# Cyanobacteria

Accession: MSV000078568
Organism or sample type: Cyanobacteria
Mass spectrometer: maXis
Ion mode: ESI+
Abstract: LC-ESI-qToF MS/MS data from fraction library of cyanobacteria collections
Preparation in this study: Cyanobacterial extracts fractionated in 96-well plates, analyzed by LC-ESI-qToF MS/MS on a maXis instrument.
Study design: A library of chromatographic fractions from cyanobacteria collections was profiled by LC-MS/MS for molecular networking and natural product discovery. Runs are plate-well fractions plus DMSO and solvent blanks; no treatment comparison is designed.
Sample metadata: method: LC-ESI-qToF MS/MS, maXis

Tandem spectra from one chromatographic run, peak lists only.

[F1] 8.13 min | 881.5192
"165.132","6";
"218.934","6";
"226.955","9";
"262.175","5";
"335.222","5";
"374.202","5";
"379.170","5";
"441.370","5";
"458.899","6";
"567.748","5";
"662.250","6";
"696.407","7";
"735.757","5";
"741.746","5";
"758.273","5";
"763.731","5";
"771.247","5";
"789.736","6";
"804.234","6";
"805.826","6";
"816.824","6";
"817.713","5";
"823.152","6";
"834.544","6";
"846.530","5";
"851.854","5";
"872.526","5";
"881.523","100"

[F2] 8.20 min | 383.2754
"111.038","3";
"113.977","3";
"149.134","3";
"158.965","3";
"190.976","2";
"197.028","3";
"247.053","4";
"254.115","3";
"260.120","3";
"273.919","2";
"283.888","3";
"301.208","4";
"304.099","3";
"304.943","3";
"313.184","3";
"322.292","3";
"330.341","5";
"331.200","3";
"335.860","2";
"339.122","3";
"345.237","3";
"362.876","3";
"364.349","3";
"365.197","3";
"376.106","3";
"381.285","3";
"381.355","3";
"383.277","100"

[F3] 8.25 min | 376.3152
"67.025","4";
"81.923","4";
"107.972","4";
"113.943","5";
"138.052","4";
"161.093","5";
"163.097","4";
"167.084","4";
"172.882","3";
"187.061","4";
"187.085","4";
"196.130","5";
"196.861","4";
"220.949","4";
"230.088","4";
"263.127","4";
"266.980","4";
"277.177","3";
"290.961","4";
"298.929","3";
"301.153","4";
"331.225","4";
"334.082","4";
"353.901","6";
"360.254","4";
"374.213","14";
"374.306","3";
"376.319","100"

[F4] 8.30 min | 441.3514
"106.945","4";
"140.141","3";
"158.965","3";
"160.076","5";
"208.176","4";
"219.138","4";
"250.805","3";
"251.061","3";
"264.899","4";
"288.914","4";
"316.157","3";
"337.054","4";
"349.128","4";
"369.213","4";
"373.275","3";
"375.181","3";
"376.323","3";
"381.289","5";
"383.270","3";
"402.250","3";
"410.940","3";
"418.483","3";
"423.326","3";
"438.288","5";
"439.261","3";
"439.302","4";
"439.791","4";
"441.353","100"

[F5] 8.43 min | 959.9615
"266.161","10";
"268.968","6";
"288.917","6";
"337.182","7";
"357.200","6";
"413.265","8";
"414.262","9";
"480.885","6";
"569.382","7";
"584.277","6";
"585.798","7";
"593.765","6";
"600.286","9";
"629.459","8";
"662.240","7";
"696.814","7";
"815.393","6";
"816.331","6";
"829.624","6";
"835.194","7";
"850.205","8";
"855.076","7";
"865.655","7";
"868.739","7";
"894.774","7";
"901.078","8";
"956.695","7";
"959.968","100"

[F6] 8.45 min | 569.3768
"135.056","3";
"145.061","3";
"148.115","3";
"169.084","3";
"191.147","3";
"213.002","2";
"226.953","4";
"227.952","3";
"267.022","3";
"291.307","3";
"294.937","4";
"331.171","3";
"362.927","13";
"365.889","3";
"406.501","3";
"431.916","3";
"441.307","2";
"452.822","3";
"457.252","6";
"473.259","3";
"509.680","3";
"525.314","3";
"529.982","3";
"534.289","3";
"538.493","3";
"540.486","3";
"567.359","3";
"569.381","100"

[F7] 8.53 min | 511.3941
"133.093","4";
"181.098","4";
"203.041","5";
"227.120","5";
"242.920","6";
"258.121","4";
"260.168","4";
"278.182","4";
"285.921","4";
"309.251","5";
"327.659","4";
"337.281","5";
"354.266","4";
"397.292","5";
"401.301","4";
"409.290","18";
"410.293","9";
"413.242","6";
"441.293","7";
"445.692","5";
"448.840","5";
"452.809","4";
"491.969","4";
"508.328","5";
"508.578","13";
"509.332","8";
"509.589","7";
"511.394","100"

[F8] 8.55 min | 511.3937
"108.018","9";
"187.074","10";
"226.943","9";
"239.971","10";
"250.188","9";
"269.168","13";
"279.169","8";
"281.215","8";
"283.254","8";
"288.927","9";
"337.271","14";
"338.279","8";
"383.714","11";
"400.284","9";
"409.296","35";
"410.309","12";
"413.396","9";
"432.719","11";
"441.326","11";
"446.528","9";
"447.197","9";
"466.227","11";
"474.312","9";
"494.378","11";
"508.578","21";
"509.339","9";
"509.578","18";
"511.398","100"

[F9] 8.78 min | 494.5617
"90.977","4";
"149.129","3";
"177.126","3";
"226.953","7";
"242.277","3";
"244.752","3";
"270.331","3";
"285.144","4";
"288.922","12";
"290.930","3";
"307.148","3";
"356.922","6";
"362.198","3";
"362.914","3";
"379.794","3";
"400.253","3";
"404.877","3";
"422.287","3";
"424.898","3";
"427.296","3";
"429.178","3";
"430.907","3";
"446.318","3";
"450.990","3";
"454.324","5";
"455.210","3";
"491.797","3";
"494.565","100"

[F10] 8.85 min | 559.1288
"117.056","5";
"173.133","5";
"175.111","5";
"189.160","5";
"209.084","5";
"220.937","8";
"226.950","9";
"240.922","5";
"288.920","8";
"333.017","5";
"357.098","5";
"359.178","5";
"396.221","5";
"398.133","7";
"469.483","5";
"510.259","6";
"510.493","6";
"521.312","5";
"525.314","5";
"525.834","6";
"536.523","5";
"545.537","6";
"555.363","5";
"555.835","5";
"556.808","5";
"557.203","5";
"557.395","7";
"559.130","100"

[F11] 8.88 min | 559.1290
"127.151","4";
"194.097","5";
"288.919","4";
"301.210","11";
"309.994","3";
"319.204","4";
"320.130","4";
"349.388","4";
"358.751","3";
"362.924","5";
"420.244","4";
"420.889","4";
"430.474","4";
"431.734","4";
"435.942","4";
"443.342","4";
"468.931","5";
"483.862","4";
"506.261","3";
"514.237","3";
"525.853","4";
"526.323","3";
"528.764","4";
"544.427","4";
"553.521","4";
"555.372","4";
"557.399","4";
"559.130","100"

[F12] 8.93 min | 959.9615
"152.117","9";
"225.118","11";
"226.952","11";
"336.119","8";
"360.794","10";
"369.217","9";
"381.141","10";
"404.917","9";
"409.194","10";
"413.266","13";
"414.267","8";
"414.875","9";
"454.220","9";
"481.374","8";
"489.566","9";
"500.193","9";
"569.378","11";
"592.800","9";
"629.504","9";
"777.279","9";
"827.767","10";
"836.973","9";
"850.496","8";
"857.469","10";
"876.700","9";
"917.192","9";
"956.677","9";
"959.963","100"

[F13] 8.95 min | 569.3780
"48.019","3";
"78.000","2";
"158.959","3";
"226.950","7";
"241.138","3";
"257.185","3";
"294.937","4";
"296.014","2";
"300.903","3";
"353.092","2";
"362.928","3";
"366.708","2";
"430.919","4";
"432.015","3";
"457.260","3";
"472.913","3";
"480.361","2";
"495.804","3";
"499.155","3";
"504.292","3";
"509.994","3";
"557.259","2";
"566.971","3";
"567.028","3";
"567.333","3";
"567.381","4";
"567.455","3";
"569.380","100"

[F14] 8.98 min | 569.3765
"155.181","2";
"175.111","2";
"210.119","2";
"223.095","2";
"226.950","3";
"264.216","3";
"288.931","3";
"294.940","6";
"295.946","2";
"298.162","2";
"314.217","2";
"362.929","5";
"364.938","2";
"398.697","2";
"408.212","2";
"429.842","2";
"430.908","5";
"445.217","3";
"457.244","4";
"457.335","2";
"458.258","2";
"464.793","2";
"506.046","2";
"525.177","2";
"533.259","2";
"567.383","5";
"567.498","3";
"569.380","100"

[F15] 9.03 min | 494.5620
"110.028","3";
"135.077","2";
"158.912","3";
"182.093","3";
"186.079","3";
"190.163","3";
"220.936","3";
"226.954","6";
"239.241","2";
"246.128","3";
"288.925","15";
"292.168","3";
"294.945","4";
"296.110","3";
"349.210","3";
"356.907","3";
"381.287","2";
"387.173","3";
"391.186","3";
"424.101","3";
"436.200","3";
"456.289","3";
"460.803","3";
"475.154","3";
"476.413","3";
"477.117","2";
"492.402","3";
"494.566","100"

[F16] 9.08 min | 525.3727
"158.963","6";
"187.060","8";
"223.065","5";
"270.288","6";
"270.327","5";
"283.114","5";
"284.898","6";
"316.270","7";
"344.853","7";
"350.863","5";
"356.286","5";
"360.889","6";
"373.275","5";
"413.895","6";
"481.282","5";
"484.506","5";
"485.354","8";
"488.444","5";
"489.306","6";
"519.056","5";
"522.592","77";
"522.863","6";
"522.954","6";
"523.358","8";
"523.403","8";
"523.598","25";
"523.705","6";
"525.374","100"

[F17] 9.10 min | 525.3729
"203.064","3";
"222.916","3";
"248.164","4";
"288.926","3";
"293.128","3";
"311.871","3";
"315.248","3";
"318.902","3";
"322.188","3";
"327.371","3";
"338.257","3";
"342.046","3";
"382.304","3";
"388.851","3";
"412.964","3";
"413.866","3";
"432.963","3";
"489.324","3";
"506.449","3";
"510.849","3";
"522.330","3";
"522.594","60";
"522.699","3";
"523.367","6";
"523.379","4";
"523.597","33";
"523.846","3";
"525.376","100"

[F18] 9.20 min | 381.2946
"84.944","6";
"108.947","6";
"109.102","8";
"110.107","6";
"127.115","6";
"139.144","6";
"145.940","7";
"179.158","8";
"202.965","8";
"221.110","7";
"226.862","8";
"236.056","6";
"236.968","6";
"237.186","6";
"239.234","6";
"243.021","7";
"243.944","7";
"245.157","7";
"261.029","6";
"263.091","6";
"264.880","7";
"295.193","12";
"303.895","6";
"309.192","8";
"313.212","8";
"346.707","6";
"379.315","6";
"381.298","100"

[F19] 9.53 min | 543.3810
"72.004","5";
"165.027","6";
"193.014","27";
"193.081","6";
"194.011","5";
"207.903","5";
"211.020","5";
"212.106","7";
"212.129","6";
"220.930","6";
"226.955","5";
"268.958","7";
"296.833","5";
"299.370","5";
"305.138","100";
"306.138","7";
"323.154","7";
"382.300","5";
"406.943","5";
"431.160","6";
"435.272","10";
"498.492","6";
"507.511","5";
"523.008","8";
"540.426","7";
"541.347","6";
"541.437","9";
"543.383","18"

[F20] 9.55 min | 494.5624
"107.871","1";
"135.059","1";
"156.187","1";
"158.965","2";
"179.116","1";
"220.938","2";
"226.949","9";
"270.315","1";
"287.201","1";
"288.920","5";
"290.923","1";
"292.957","1";
"294.942","1";
"359.819","1";
"362.918","3";
"377.346","1";
"382.304","1";
"410.169","1";
"426.761","1";
"427.012","1";
"441.018","1";
"448.516","1";
"486.554","1";
"491.343","1";
"491.815","1";
"492.304","1";
"492.550","1";
"494.566","100"

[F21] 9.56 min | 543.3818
"161.131","6";
"168.105","6";
"176.943","8";
"193.012","86";
"200.954","7";
"204.001","7";
"210.104","9";
"211.185","8";
"305.139","100";
"310.913","6";
"323.147","18";
"337.942","6";
"339.309","6";
"346.148","6";
"349.232","7";
"370.132","6";
"386.867","6";
"391.343","6";
"435.266","4";
"446.865","6";
"479.367","6";
"498.481","7";
"499.377","7";
"507.987","6";
"521.289","6";
"540.361","6";
"543.388","18"

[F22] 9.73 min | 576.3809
"139.008","2";
"158.959","3";
"182.225","2";
"188.102","2";
"197.095","3";
"211.231","2";
"217.092","3";
"226.952","5";
"226.976","2";
"294.954","3";
"314.884","3";
"321.192","2";
"330.885","2";
"333.057","2";
"364.212","3";
"430.903","3";
"442.876","3";
"476.369","4";
"507.274","3";
"525.314","2";
"565.413","2";
"565.891","3";
"573.216","3";
"573.406","4";
"573.707","3";
"573.900","5";
"574.407","6";
"576.382","100"

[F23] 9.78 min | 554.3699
"132.985","3";
"166.085","3";
"224.888","3";
"264.232","4";
"286.850","3";
"330.743","3";
"340.365","3";
"385.388","3";
"404.909","3";
"416.880","6";
"417.228","4";
"417.726","4";
"423.363","3";
"442.297","4";
"510.960","3";
"512.343","3";
"528.983","4";
"532.046","3";
"534.551","3";
"537.007","4";
"539.505","4";
"543.872","5";
"551.359","5";
"551.393","7";
"551.888","3";
"552.345","6";
"552.393","5";
"554.370","100"

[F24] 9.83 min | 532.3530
"162.940","4";
"226.948","9";
"227.964","5";
"294.954","4";
"298.179","4";
"309.685","4";
"336.261","4";
"336.765","4";
"362.368","4";
"363.908","4";
"395.734","5";
"395.880","4";
"421.317","4";
"466.223","4";
"467.354","4";
"471.801","6";
"486.716","4";
"489.804","4";
"490.064","4";
"493.233","4";
"495.831","4";
"517.506","4";
"521.356","5";
"521.869","4";
"529.369","7";
"529.417","5";
"530.303","4";
"532.359","100"

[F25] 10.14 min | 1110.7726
"122.160","2";
"145.124","4";
"158.966","6";
"226.951","12";
"283.080","3";
"306.130","5";
"306.154","2";
"362.919","5";
"430.915","5";
"447.896","3";
"457.253","6";
"457.931","3";
"462.388","3";
"498.909","4";
"522.220","3";
"560.911","3";
"566.893","10";
"569.381","100";
"570.386","33";
"571.386","4";
"619.426","3";
"641.173","3";
"785.273","2";
"974.831","4";
"989.276","3";
"1042.845","3";
"1052.929","3";
"1066.712","3"

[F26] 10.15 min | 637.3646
"133.086","7";
"158.967","8";
"161.087","11";
"226.945","15";
"234.008","9";
"258.172","8";
"345.141","7";
"362.919","22";
"363.919","11";
"397.402","7";
"398.876","7";
"410.270","7";
"430.907","16";
"440.492","7";
"502.086","10";
"521.702","7";
"534.394","9";
"550.611","10";
"569.379","100";
"569.466","7";
"570.380","46";
"571.398","17";
"574.746","7";
"601.755","8";
"604.957","7";
"606.431","8";
"626.754","7";
"633.430","15"

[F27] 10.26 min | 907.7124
"158.964","20";
"226.952","19";
"227.950","6";
"243.937","6";
"294.941","10";
"296.988","5";
"334.934","5";
"360.323","12";
"362.928","21";
"365.132","5";
"395.326","6";
"426.383","5";
"427.259","5";
"431.926","6";
"447.282","6";
"457.257","9";
"458.275","6";
"494.567","8";
"498.926","7";
"522.583","10";
"557.433","5";
"566.892","7";
"569.382","100";
"570.385","49";
"571.378","10";
"702.868","21";
"804.629","6";
"865.281","5"

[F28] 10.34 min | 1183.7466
"148.035","9";
"158.964","16";
"184.886","8";
"226.950","21";
"362.928","27";
"394.290","8";
"430.341","8";
"430.910","17";
"457.245","7";
"469.806","7";
"498.334","8";
"566.902","11";
"567.734","10";
"568.445","8";
"569.314","10";
"569.378","100";
"570.382","54";
"571.380","12";
"587.229","8";
"634.873","22";
"637.365","58";
"638.377","31";
"641.183","8";
"983.714","11";
"1115.627","8";
"1115.755","9";
"1180.843","8";
"1181.866","12"

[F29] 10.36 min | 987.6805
"145.104","9";
"158.962","15";
"205.174","8";
"330.772","8";
"423.682","8";
"427.110","8";
"438.168","8";
"439.285","11";
"441.297","100";
"442.297","26";
"442.865","7";
"443.299","8";
"457.264","13";
"470.833","9";
"502.898","8";
"522.595","7";
"524.841","8";
"552.457","8";
"554.827","7";
"569.377","54";
"570.381","20";
"571.420","7";
"585.343","8";
"672.491","8";
"718.847","8";
"983.726","17";
"984.716","28";
"985.721","14"

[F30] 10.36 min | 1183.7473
"226.951","12";
"293.107","6";
"356.207","8";
"362.924","8";
"412.166","6";
"428.876","7";
"430.913","16";
"457.257","8";
"468.219","7";
"484.764","6";
"499.356","7";
"524.844","6";
"569.377","100";
"570.381","43";
"571.380","7";
"572.385","7";
"587.364","10";
"634.872","14";
"637.368","38";
"638.373","17";
"702.856","7";
"703.858","7";
"709.459","7";
"789.495","8";
"1110.793","7";
"1111.150","7";
"1121.771","7";
"1181.827","8"

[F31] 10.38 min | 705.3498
"109.929","6";
"140.073","6";
"146.118","6";
"158.961","11";
"226.953","25";
"227.952","9";
"255.107","5";
"294.857","8";
"294.929","6";
"301.201","5";
"305.145","7";
"311.309","6";
"332.363","6";
"407.882","6";
"430.910","16";
"432.900","6";
"485.254","6";
"497.298","6";
"498.894","8";
"509.463","6";
"566.908","10";
"568.886","6";
"569.378","100";
"570.378","45";
"571.384","9";
"679.328","7";
"685.458","5";
"701.650","5"

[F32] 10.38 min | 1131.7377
"200.959","8";
"226.954","18";
"233.104","7";
"242.933","8";
"281.909","8";
"301.180","10";
"444.864","10";
"446.889","8";
"516.889","9";
"524.841","8";
"569.375","25";
"571.366","8";
"580.855","7";
"582.862","10";
"585.350","100";
"586.357","54";
"586.924","8";
"587.364","28";
"587.429","12";
"588.349","7";
"589.759","8";
"852.818","8";
"863.383","8";
"891.655","8";
"940.881","9";
"990.615","8";
"1039.974","8";
"1129.504","8"

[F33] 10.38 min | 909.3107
"158.962","26";
"162.011","5";
"163.191","7";
"184.882","6";
"202.905","7";
"226.950","100";
"268.961","7";
"320.864","6";
"336.279","6";
"353.799","7";
"359.211","6";
"362.247","6";
"362.923","32";
"363.919","6";
"364.937","5";
"430.919","10";
"432.834","6";
"494.565","8";
"495.582","6";
"522.566","5";
"566.908","6";
"569.384","15";
"570.380","7";
"571.408","7";
"702.867","13";
"770.843","6";
"853.614","5";
"906.843","7"

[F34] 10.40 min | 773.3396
"83.058","4";
"106.125","4";
"135.058","4";
"158.965","29";
"159.967","4";
"226.951","100";
"227.953","4";
"294.941","4";
"296.946","5";
"297.949","3";
"339.140","4";
"342.200","3";
"362.925","6";
"363.927","3";
"397.287","4";
"498.915","4";
"522.571","4";
"550.774","4";
"566.898","8";
"568.440","5";
"569.374","10";
"570.386","5";
"599.374","4";
"628.505","4";
"634.869","5";
"641.112","4";
"655.582","3";
"702.869","5"

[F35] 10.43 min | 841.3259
"158.964","21";
"182.198","4";
"184.894","6";
"191.827","5";
"226.951","100";
"226.991","4";
"227.956","5";
"229.159","5";
"291.189","5";
"293.169","5";
"294.940","45";
"296.936","4";
"362.922","9";
"364.942","5";
"397.149","5";
"430.911","7";
"457.263","5";
"463.331","6";
"540.667","5";
"566.897","7";
"569.377","16";
"571.383","6";
"634.869","5";
"702.865","5";
"703.894","6";
"774.335","5";
"800.267","5";
"839.551","7"

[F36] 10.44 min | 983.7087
"226.961","8";
"247.087","9";
"305.914","8";
"335.218","8";
"336.221","8";
"341.130","8";
"349.206","9";
"388.848","9";
"407.119","8";
"432.930","8";
"435.287","9";
"436.820","8";
"439.143","9";
"441.294","100";
"442.303","23";
"526.455","11";
"532.170","9";
"537.261","13";
"569.377","51";
"570.387","35";
"570.536","8";
"573.283","8";
"661.784","8";
"684.318","9";
"685.455","9";
"754.671","8";
"853.232","9";
"983.721","55"

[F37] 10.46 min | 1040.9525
"74.023","4";
"158.962","7";
"200.951","4";
"226.952","32";
"233.159","4";
"270.939","5";
"326.873","4";
"362.929","14";
"366.259","4";
"430.910","9";
"448.807","5";
"490.809","6";
"492.676","4";
"493.135","4";
"493.427","7";
"494.566","100";
"495.567","47";
"496.575","18";
"498.898","17";
"499.895","7";
"537.293","4";
"561.241","5";
"569.384","18";
"570.394","10";
"621.400","5";
"676.872","4";
"702.866","5";
"906.813","6"

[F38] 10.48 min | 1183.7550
"159.967","2";
"226.950","18";
"227.955","4";
"285.998","2";
"362.924","6";
"409.218","2";
"430.913","5";
"431.920","2";
"449.329","2";
"457.254","4";
"479.698","2";
"498.895","3";
"569.380","100";
"570.384","48";
"571.388","11";
"571.701","2";
"572.402","6";
"610.440","2";
"634.870","9";
"635.879","3";
"637.369","56";
"638.367","19";
"639.375","3";
"640.382","5";
"703.861","2";
"841.082","2";
"1115.763","8";
"1116.778","7"

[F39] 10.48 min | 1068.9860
"163.968","3";
"206.187","3";
"246.868","3";
"252.876","3";
"354.886","3";
"362.929","5";
"387.454","3";
"388.854","3";
"414.765","3";
"430.905","5";
"456.845","3";
"494.758","3";
"519.521","3";
"520.580","4";
"522.594","100";
"523.599","48";
"524.604","14";
"524.828","3";
"551.242","3";
"569.376","6";
"624.837","3";
"699.938","3";
"704.521","3";
"764.429","3";
"776.867","3";
"828.820","3";
"874.390","3";
"1027.738","3"

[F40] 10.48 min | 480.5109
"116.112","6";
"172.118","6";
"196.771","6";
"206.877","7";
"228.231","5";
"228.276","6";
"256.262","5";
"272.922","7";
"284.294","6";
"353.032","6";
"411.117","6";
"416.319","6";
"434.501","6";
"441.303","11";
"480.514","100"

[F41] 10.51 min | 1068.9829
"226.948","3";
"252.887","3";
"253.064","3";
"305.246","3";
"307.151","3";
"313.279","4";
"320.864","4";
"388.855","5";
"397.101","3";
"431.912","3";
"481.199","3";
"485.799","3";
"518.598","3";
"522.117","3";
"522.596","100";
"523.601","52";
"524.127","3";
"524.442","3";
"524.603","9";
"524.837","4";
"525.561","3";
"525.834","3";
"569.378","13";
"570.381","4";
"677.794","4";
"799.826","3";
"799.911","3";
"888.616","3"

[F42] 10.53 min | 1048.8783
"158.960","20";
"226.954","50";
"227.949","14";
"345.134","9";
"362.927","29";
"430.920","28";
"432.947","9";
"458.273","9";
"483.425","10";
"498.905","45";
"499.908","10";
"500.901","17";
"501.476","10";
"502.488","44";
"505.467","10";
"506.409","11";
"508.592","16";
"509.311","9";
"518.228","10";
"569.378","100";
"570.380","37";
"571.388","13";
"572.368","9";
"650.786","10";
"732.333","12";
"838.847","10";
"934.794","12";
"1048.881","12"

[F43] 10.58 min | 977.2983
"132.884","8";
"154.161","6";
"158.962","16";
"216.919","7";
"221.075","7";
"226.951","100";
"294.941","10";
"358.232","6";
"362.924","46";
"379.131","8";
"386.854","8";
"395.073","6";
"425.356","7";
"430.915","45";
"434.390","7";
"437.157","6";
"492.778","8";
"498.899","10";
"569.374","10";
"570.422","6";
"634.859","8";
"671.508","10";
"702.869","10";
"770.833","9";
"834.269","7";
"894.518","6";
"917.554","8";
"973.669","7"

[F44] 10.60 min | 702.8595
"158.967","36";
"162.998","7";
"226.954","30";
"229.071","8";
"262.177","9";
"291.205","7";
"345.130","8";
"356.279","7";
"362.927","28";
"391.237","9";
"395.916","9";
"424.043","7";
"430.913","55";
"432.913","8";
"450.862","8";
"485.334","10";
"494.555","8";
"498.902","14";
"530.734","8";
"553.061","8";
"566.886","9";
"569.201","8";
"569.380","100";
"570.383","40";
"571.390","7";
"592.727","8";
"699.417","10";
"700.960","7"

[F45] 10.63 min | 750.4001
"159.970","7";
"207.828","6";
"226.954","14";
"242.922","7";
"278.176","7";
"298.918","8";
"306.890","6";
"326.187","7";
"362.928","17";
"424.908","7";
"430.922","9";
"431.908","7";
"506.355","8";
"569.366","11";
"611.961","8";
"613.738","7";
"660.776","7";
"693.309","7";
"695.347","10";
"709.312","7";
"709.378","100";
"710.386","46";
"711.376","48";
"712.375","18";
"743.297","8";
"746.399","7";
"746.848","7";
"747.839","12"

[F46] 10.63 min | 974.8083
"158.967","7";
"210.145","7";
"220.950","10";
"226.898","7";
"226.950","100";
"250.878","7";
"315.216","9";
"362.927","38";
"363.942","8";
"425.356","7";
"425.417","9";
"426.268","9";
"427.217","8";
"427.888","10";
"430.912","65";
"430.959","8";
"494.581","9";
"498.900","7";
"502.871","13";
"569.386","10";
"570.377","12";
"619.422","7";
"692.890","7";
"770.846","16";
"838.846","12";
"878.634","7";
"904.738","8";
"907.081","7"

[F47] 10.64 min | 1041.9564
"49.922","7";
"81.932","4";
"158.963","18";
"226.951","35";
"270.268","5";
"294.947","5";
"362.927","20";
"367.212","6";
"430.912","17";
"457.255","5";
"488.004","5";
"492.402","16";
"492.541","5";
"493.410","11";
"494.402","7";
"494.565","100";
"495.571","36";
"497.569","5";
"498.906","17";
"500.727","5";
"522.593","8";
"569.383","16";
"570.388","6";
"634.861","7";
"634.905","4";
"770.878","5";
"838.827","7";
"906.811","6"

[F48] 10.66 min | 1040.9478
"226.951","39";
"245.940","8";
"323.189","8";
"362.923","41";
"364.938","7";
"430.915","15";
"444.898","7";
"457.250","7";
"492.400","23";
"492.557","8";
"493.409","13";
"494.563","100";
"495.568","36";
"496.381","8";
"496.529","7";
"496.568","11";
"497.575","11";
"498.902","14";
"500.576","7";
"522.598","9";
"570.382","9";
"577.475","7";
"629.354","8";
"737.654","7";
"770.855","7";
"838.876","7";
"906.822","9";
"973.700","7"

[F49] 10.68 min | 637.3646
"90.978","3";
"158.964","10";
"226.950","17";
"227.955","4";
"227.982","4";
"283.261","6";
"289.225","3";
"294.932","5";
"362.928","13";
"364.951","5";
"408.276","3";
"430.913","15";
"448.958","4";
"457.252","4";
"466.464","4";
"476.290","4";
"498.883","5";
"524.689","3";
"529.038","4";
"566.887","4";
"569.053","4";
"569.205","4";
"569.380","100";
"570.383","42";
"571.380","5";
"596.512","4";
"633.433","4";
"634.468","4"

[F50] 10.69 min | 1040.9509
"105.981","9";
"215.125","9";
"226.953","52";
"294.937","7";
"326.885","8";
"347.181","8";
"362.925","31";
"430.919","18";
"437.497","7";
"448.001","7";
"492.405","14";
"492.468","8";
"494.564","100";
"495.569","35";
"496.564","17";
"498.900","28";
"560.477","9";
"569.385","21";
"571.387","7";
"601.471","7";
"702.916","7";
"731.438","7";
"750.330","8";
"770.850","17";
"838.837","10";
"900.683","8";
"906.828","8";
"928.807","9"

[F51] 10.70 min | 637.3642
"44.938","5";
"147.101","6";
"158.966","15";
"199.950","4";
"226.953","23";
"228.957","4";
"261.212","4";
"310.309","5";
"352.969","4";
"362.853","4";
"362.927","8";
"423.014","4";
"430.912","17";
"498.899","6";
"499.895","4";
"504.368","5";
"514.178","4";
"567.691","6";
"569.383","100";
"569.664","4";
"570.380","29";
"571.389","11";
"571.472","4";
"572.379","5";
"634.411","4";
"634.476","5";
"635.500","7";
"637.360","5"
